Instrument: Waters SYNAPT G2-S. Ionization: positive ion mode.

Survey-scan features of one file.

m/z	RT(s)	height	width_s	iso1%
261.132	435	1.5e2	7	-
181.930	435	4.0e2	4	-
94.958	435	3.6e2	9	-
156.036	435	3.4e2	9	-
229.101	435	2.4e2	3	-
127.973	435	2.1e2	10	-
429.249	435	1.6e2	25	-
182.957	436	4.5e2	9	-
172.973	436	3.0e2	3	-
144.976	436	2.5e2	16	-
192.141	436	2.2e2	7	-
317.050	436	2.1e2	9	-
138.983	436	1.8e2	18	-
585.310	436	1.7e2	5	-
136.925	436	1.4e2	24	-
163.106	436	1.2e2	4	-
130.001	437	1.4e2	12	-
105.947	438	1.4e2	13	-
231.119	439	4.1e2	6	-
161.090	439	2.8e2	13	-
197.124	439	2.0e2	26	-
184.109	440	2.2e2	15	-
170.971	440	1.7e2	11	-
183.109	442	4.5e2	5	-
184.880	442	2.4e2	18	-
103.949	443	2.7e2	21	-
119.078	443	1.0e2	11	-
195.908	444	4.4e2	17	-
255.119	444	2.1e2	11	-
118.080	444	1.5e2	12	-
151.914	444	1.3e2	8	-
413.273	445	3.9e2	7	-
230.889	445	2.9e2	15	-
243.118	445	1.4e2	11	-
98.964	445	1.4e2	14	-
209.978	445	1.3e2	13	-
89.933	446	4.0e2	5	-
192.945	446	3.8e2	40	-
172.129	446	3.0e2	11	-
902.366	446	1.0e2	4	-
137.959	447	3.0e2	14	-
366.146	447	2.5e2	9	-
101.945	447	8.6e1	6	-
158.091	448	2.3e2	12	-
284.295	448	2.2e2	15	-
140.063	448	2.2e2	22	-
188.161	448	4.5e2	5	-
181.104	448	3.2e2	13	-
172.972	448	2.6e2	31	-
289.162	449	3.8e2	22	-
201.883	449	2.0e2	37	-
174.143	450	2.7e2	5	-
944.381	450	2.2e2	9	-
243.121	450	1.6e2	9	-
174.123	450	1.0e2	9	-
696.462	451	3.0e2	4	-
140.955	451	1.5e2	10	-
252.025	451	1.2e2	6	-
281.098	451	1.2e2	12	-
158.184	452	3.9e2	7	-
138.982	452	3.5e2	5	-
268.911	452	2.9e2	13	-
140.992	452	1.8e2	21	-
125.980	453	4.1e2	34	-
92.959	453	1.7e2	12	-
143.953	453	1.4e2	12	-
124.080	453	1.2e2	11	-
293.111	455	1.6e2	11	-
148.070	456	3.4e2	8	-
200.139	456	2.4e2	8	-
181.928	458	2.5e2	25	-
262.858	458	1.3e2	11	-
284.238	459	4.7e2	10	-
199.178	459	3.2e2	6	-
145.063	459	2.3e2	8	-
208.941	459	2.2e2	21	-
99.506	459	2.0e2	13	-
117.084	459	1.6e2	6	-
127.026	461	2.5e2	13	-
179.058	463	2.7e2	21	-
245.136	463	2.7e2	12	-
122.054	463	1.1e2	23	-
114.964	465	2.7e2	29	-
230.887	465	2.3e2	21	-
135.985	465	1.8e2	21	-
135.039	465	1.6e2	19	-
197.123	465	1.5e2	15	-
167.102	465	1.3e2	13	-
183.110	468	3.1e2	9	-
138.967	468	2.0e2	9	-
384.271	468	1.9e2	13	-
284.296	468	1.7e2	20	-
145.030	470	2.3e2	17	-
105.947	470	2.0e2	22	-
92.960	470	1.8e2	11	-
307.862	470	1.2e2	28	-
170.090	472	2.9e2	17	-
413.270	472	2.7e2	17	-
163.034	472	2.2e2	21	-
207.096	472	1.5e2	13	-
116.969	474	3.8e2	30	-
197.125	474	3.8e2	6	-
227.121	474	3.4e2	10	-
192.142	474	2.6e2	27	-
127.973	474	2.6e2	16	-
101.933	474	1.9e2	16	-
282.039	474	1.8e2	17	-
146.975	474	1.1e2	10	-
89.933	475	3.5e2	12	-
138.982	475	2.4e2	26	-
135.074	475	2.2e2	16	-
118.080	475	2.1e2	12	-
281.099	475	1.8e2	14	-
158.956	477	2.6e2	36	-
251.015	477	1.9e2	15	-
124.958	477	1.1e2	12	-
211.092	478	3.5e2	7	-
139.001	478	2.9e2	5	-
118.020	478	2.6e2	15	-
125.088	478	2.1e2	19	-
163.105	478	1.8e2	12	-
112.960	478	1.1e2	8	-
227.056	480	4.8e2	13	-
171.144	480	4.3e2	18	-
136.925	480	2.9e2	13	-
157.997	480	2.4e2	43	-
107.079	480	2.0e2	18	-
121.096	480	1.5e2	26	-
243.031	481	3.8e2	10	-
207.095	481	2.4e2	24	-
198.030	481	2.3e2	5	-
237.163	481	2.0e2	8	-
151.051	481	1.9e2	21	-
326.010	481	1.8e2	7	-
261.129	481	1.6e2	26	-
174.122	481	1.6e2	26	-
179.059	482	3.0e2	26	-
117.953	482	2.6e2	4	-
111.962	482	2.2e2	8	-
236.936	482	1.6e2	10	-
139.106	482	1.6e2	10	-
195.908	484	4.0e2	19	-
209.924	484	2.1e2	27	-
153.085	484	1.7e2	19	-
273.110	485	4.2e2	8	-
429.247	485	3.0e2	7	-
155.066	485	2.7e2	14	-
302.077	485	2.4e2	7	-
241.159	485	1.9e2	9	-
231.119	485	1.5e2	9	-
251.018	486	3.2e2	20	-
235.042	486	2.5e2	26	-
230.888	486	2.2e2	16	-
144.975	488	2.2e2	8	-
199.090	488	1.6e2	13	-
241.067	489	3.8e2	10	-
124.081	489	1.9e2	31	-
317.049	489	1.9e2	12	-
175.107	489	1.8e2	25	-
172.971	489	1.4e2	9	-
312.327	490	3.2e2	17	-
201.883	490	1.9e2	18	-
230.144	490	1.5e2	8	-
101.933	490	1.4e2	12	-
117.084	493	4.2e2	8	-
214.913	493	3.8e2	10	-
171.096	493	1.8e2	11	-
191.936	494	3.6e2	28	-
177.049	494	1.8e2	13	-
291.113	494	1.8e2	16	-
243.118	494	1.6e2	10	-
170.092	495	2.3e2	10	-
252.022	495	2.0e2	13	-
138.958	495	1.6e2	8	-
119.079	497	2.9e2	16	-
357.170	498	2.3e2	9	-
279.157	498	2.3e2	23	-
162.086	499	2.5e2	5	-
131.944	499	2.1e2	17	-
241.883	499	1.9e2	9	-
297.059	499	1.4e2	7	-
190.931	500	4.8e2	13	-
91.047	500	1.9e2	35	-
281.050	501	4.5e2	21	-
182.956	501	3.7e2	13	-
269.099	501	3.6e2	12	-
161.055	501	2.9e2	19	-
135.986	501	2.6e2	42	-
255.154	501	2.1e2	5	-
240.088	501	1.9e2	24	-
317.053	501	1.4e2	18	-
284.237	502	3.4e2	14	-
145.029	502	2.2e2	45	-
105.062	502	1.9e2	13	-
117.928	502	1.5e2	17	-
77.032	505	4.2e2	5	-
284.294	505	3.0e2	20	-
223.128	505	2.4e2	15	-
208.940	505	2.1e2	27	-
218.104	505	1.5e2	10	-
